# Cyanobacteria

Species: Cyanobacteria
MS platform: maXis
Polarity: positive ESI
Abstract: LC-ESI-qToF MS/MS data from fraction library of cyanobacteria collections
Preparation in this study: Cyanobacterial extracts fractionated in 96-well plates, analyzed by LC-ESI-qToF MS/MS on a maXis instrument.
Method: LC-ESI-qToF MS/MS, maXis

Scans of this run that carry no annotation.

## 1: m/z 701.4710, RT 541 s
226.9508 : 100; 362.9283 : 88; 220.9316 : 77; 430.9108 : 63; 448.9091 : 60; 288.9338 : 56; 645.2373 : 56; 362.8703 : 47; 158.9647 : 46; 294.9102 : 46; 306.2690 : 46; 430.9640 : 44; 567.2489 : 44; 576.7545 : 44

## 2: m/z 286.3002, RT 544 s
284.2937 : 100; 220.9350 : 24; 263.1805 : 18; 162.1088 : 16; 200.1112 : 15; 216.9290 : 15; 218.9152 : 14; 282.7035 : 14; 130.1263 : 14; 268.2886 : 13; 217.0370 : 13; 243.8800 : 13; 264.9252 : 13; 269.3001 : 13

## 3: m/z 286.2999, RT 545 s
284.2959 : 100; 220.9335 : 45; 265.9113 : 41; 217.1874 : 30; 240.8285 : 30; 243.9674 : 28; 147.9990 : 27; 257.0420 : 27; 271.9099 : 27; 284.2323 : 27; 169.1240 : 27; 268.3053 : 26; 103.0742 : 25; 217.0965 : 23

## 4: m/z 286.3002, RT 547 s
284.2965 : 100; 217.1201 : 37; 274.8222 : 33; 220.9352 : 31; 101.0035 : 30; 217.8891 : 29; 226.0250 : 28; 223.8549 : 27; 268.2974 : 27; 93.0689 : 26; 257.8405 : 26; 103.0944 : 23; 153.0017 : 23

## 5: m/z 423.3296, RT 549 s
288.9160 : 100; 295.1907 : 86; 421.2327 : 75; 323.6802 : 66; 229.0868 : 64; 156.1349 : 58; 226.9410 : 55; 220.9457 : 51; 294.1716 : 51; 397.8878 : 50; 195.1339 : 49; 338.1211 : 49; 125.1327 : 47; 313.2140 : 45

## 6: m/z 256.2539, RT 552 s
131.0840 : 100; 117.0891 : 96; 230.1005 : 90; 126.9674 : 78; 112.9886 : 76; 188.9810 : 74; 167.1782 : 72

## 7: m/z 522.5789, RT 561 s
270.3156 : 100; 520.5480 : 91; 398.3096 : 59; 232.1338 : 58; 311.3506 : 57; 387.1245 : 57; 181.0950 : 56; 498.4897 : 56; 513.0405 : 54; 138.8991 : 48; 166.0889 : 48; 467.9602 : 48; 455.3073 : 46; 492.3278 : 46

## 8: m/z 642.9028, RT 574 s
640.4357 : 100; 640.6113 : 100; 640.9489 : 99; 641.1828 : 86; 362.9226 : 82; 465.1953 : 79; 639.4013 : 75; 450.3135 : 64; 349.2936 : 62; 371.1777 : 62; 639.9689 : 62; 593.4146 : 58; 639.9286 : 58; 337.1012 : 57

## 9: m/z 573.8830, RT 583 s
402.2880 : 100; 295.7003 : 78; 124.0800 : 57; 276.1636 : 54; 190.9259 : 50; 226.9507 : 50; 356.8523 : 50; 337.0982 : 49; 498.3302 : 49; 571.2521 : 49; 464.3039 : 47; 357.9058 : 46; 549.7527 : 46; 554.9259 : 46

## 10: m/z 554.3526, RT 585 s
552.3588 : 100; 482.8137 : 65; 320.1922 : 64; 177.1185 : 63; 161.1174 : 62; 551.9150 : 62; 232.1339 : 60; 472.3059 : 60; 543.8772 : 60; 550.5693 : 59; 301.2290 : 53; 551.8823 : 53; 158.9675 : 52; 200.1060 : 51

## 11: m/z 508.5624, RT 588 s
226.9534 : 100; 306.8999 : 94; 158.9673 : 89; 506.5611 : 76; 371.1621 : 67; 376.8095 : 67; 133.0925 : 66; 465.1105 : 66; 288.9188 : 63; 226.9807 : 62; 477.4238 : 62; 449.8036 : 61; 442.7068 : 59; 117.0936 : 58

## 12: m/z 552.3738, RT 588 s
550.6217 : 100; 177.1137 : 87; 417.2666 : 84; 543.3921 : 82; 142.9321 : 81; 472.8903 : 79; 272.1893 : 76; 243.1508 : 69; 417.7383 : 69; 420.8542 : 68; 400.1989 : 65; 413.2757 : 65; 516.2557 : 65; 544.3668 : 62

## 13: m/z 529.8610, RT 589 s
527.3890 : 100; 175.1363 : 68; 133.0864 : 66; 173.1545 : 50; 300.8802 : 49; 277.1333 : 48; 522.8678 : 48; 363.1636 : 47; 429.3745 : 47; 181.1567 : 46; 257.1922 : 46; 336.2544 : 45; 527.3345 : 45; 361.2039 : 44

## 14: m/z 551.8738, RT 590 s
533.4995 : 100; 532.8102 : 93; 260.2076 : 84; 482.2540 : 84; 256.9656 : 77; 164.9290 : 74; 215.1626 : 72; 270.7724 : 70; 540.8893 : 68; 272.0873 : 65; 332.9850 : 65; 297.3658 : 63; 505.6786 : 61; 226.9490 : 56

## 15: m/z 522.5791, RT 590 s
270.3164 : 100; 520.5789 : 39; 235.8571 : 29; 271.3206 : 28; 287.9890 : 28; 519.3619 : 26; 188.1064 : 25; 464.5179 : 25; 302.9897 : 24; 354.0265 : 24; 480.5220 : 24; 252.8807 : 23; 260.7086 : 23; 460.7807 : 23

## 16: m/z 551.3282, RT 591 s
173.1545 : 100; 508.5648 : 76; 242.2576 : 59; 542.3950 : 58; 368.2125 : 50; 471.1515 : 50; 549.5841 : 47; 346.7841 : 43; 540.3477 : 43; 482.2101 : 41; 197.1160 : 40; 538.8683 : 40; 465.5265 : 39; 477.1711 : 39

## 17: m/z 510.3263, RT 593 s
508.5804 : 100; 508.3654 : 11; 507.3171 : 10; 450.1492 : 6; 500.3888 : 6; 507.8093 : 6; 474.3363 : 6; 144.0763 : 5; 158.9705 : 5; 188.1009 : 5; 499.5388 : 5; 276.1500 : 5; 508.3089 : 5; 507.8648 : 5

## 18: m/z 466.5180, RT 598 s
265.9701 : 100; 210.1217 : 92; 463.3043 : 83; 283.1931 : 82; 463.2667 : 82; 214.2554 : 73; 293.9097 : 71; 259.1687 : 70; 452.9072 : 67; 457.9743 : 67; 463.8023 : 65; 237.1490 : 62; 464.4814 : 62; 205.0976 : 61

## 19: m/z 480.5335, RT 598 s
185.8913 : 100; 275.7437 : 98; 351.7015 : 96; 257.3041 : 91; 271.0773 : 87; 228.2341 : 80; 288.9154 : 78; 478.3109 : 75; 258.2596 : 73; 290.7960 : 71; 412.0022 : 71; 270.3176 : 69; 477.3007 : 69; 280.8935 : 67

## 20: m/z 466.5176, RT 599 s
463.7796 : 100; 238.2592 : 74; 426.1301 : 74; 464.3011 : 72; 243.2887 : 65; 242.2948 : 59; 336.2501 : 57; 413.8210 : 52; 421.8926 : 52; 463.2892 : 51; 93.0687 : 48; 225.0920 : 48; 286.9290 : 48; 135.0509 : 46

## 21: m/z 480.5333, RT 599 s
434.9094 : 100; 167.8657 : 95; 362.1533 : 87; 478.5378 : 86; 242.2778 : 84; 443.3088 : 84; 256.2990 : 79; 343.8913 : 79; 270.3198 : 77; 176.8639 : 75; 414.1612 : 73; 271.3322 : 71; 152.1410 : 70; 240.2695 : 68

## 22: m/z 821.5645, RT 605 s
226.9483 : 100; 362.9308 : 96; 254.9533 : 63; 346.7954 : 63; 282.8882 : 59; 725.7463 : 57; 819.0443 : 57; 401.2346 : 54; 200.9515 : 53; 786.5479 : 51; 280.8933 : 49; 488.8543 : 49; 629.5303 : 48; 430.9142 : 47

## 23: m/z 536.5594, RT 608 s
495.3000 : 100; 496.3023 : 40; 497.3087 : 10; 316.1979 : 7; 534.5646 : 6; 284.2930 : 6; 336.9296 : 6; 284.2587 : 6; 200.9485 : 6; 265.9643 : 6; 273.1452 : 5; 310.9151 : 5; 310.1646 : 5; 357.4385 : 4

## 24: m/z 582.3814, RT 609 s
537.5704 : 100; 580.4111 : 95; 182.9046 : 81; 580.4659 : 81; 115.1118 : 78; 552.3774 : 77; 443.8899 : 76; 514.1542 : 75; 548.8748 : 71; 577.6382 : 68; 579.9297 : 68; 308.8900 : 67; 445.8774 : 67; 557.8732 : 67

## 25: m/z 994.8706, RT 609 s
522.5973 : 100; 523.5974 : 36; 226.9557 : 17; 473.3116 : 5

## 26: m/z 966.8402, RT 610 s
494.5645 : 100; 495.5669 : 59; 226.9488 : 27; 495.3062 : 26; 496.5764 : 14; 498.9026 : 11; 496.3038 : 10; 158.9648 : 8; 281.9313 : 8; 430.9173 : 8; 494.6795 : 8; 493.5609 : 7; 547.3278 : 7; 311.2801 : 7

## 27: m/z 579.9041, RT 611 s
576.3928 : 100; 577.3842 : 70; 362.3396 : 58; 548.8615 : 54; 306.8894 : 52; 449.2633 : 46; 310.3717 : 45; 577.4811 : 45; 298.9294 : 41; 285.0044 : 39; 134.9865 : 38; 254.2864 : 38; 294.9402 : 38; 362.9347 : 38

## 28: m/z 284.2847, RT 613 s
244.8948 : 100; 215.0575 : 97; 218.1947 : 92; 122.0641 : 80; 165.8761 : 80; 216.9207 : 75; 266.2776 : 72; 198.0196 : 71; 155.1089 : 68; 208.8138 : 68; 221.0498 : 68; 243.8898 : 68; 261.9004 : 62; 115.9634 : 60

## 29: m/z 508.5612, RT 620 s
226.9491 : 100; 284.3002 : 79; 506.5661 : 74; 505.3255 : 64; 270.3156 : 54; 506.3442 : 51; 207.1377 : 44; 500.3716 : 44; 371.1570 : 42; 256.2612 : 41; 383.8503 : 41; 474.8052 : 41; 162.9390 : 40; 307.9154 : 40

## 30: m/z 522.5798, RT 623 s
270.3153 : 100; 520.5762 : 73; 271.3167 : 61; 388.8556 : 58; 226.9497 : 40
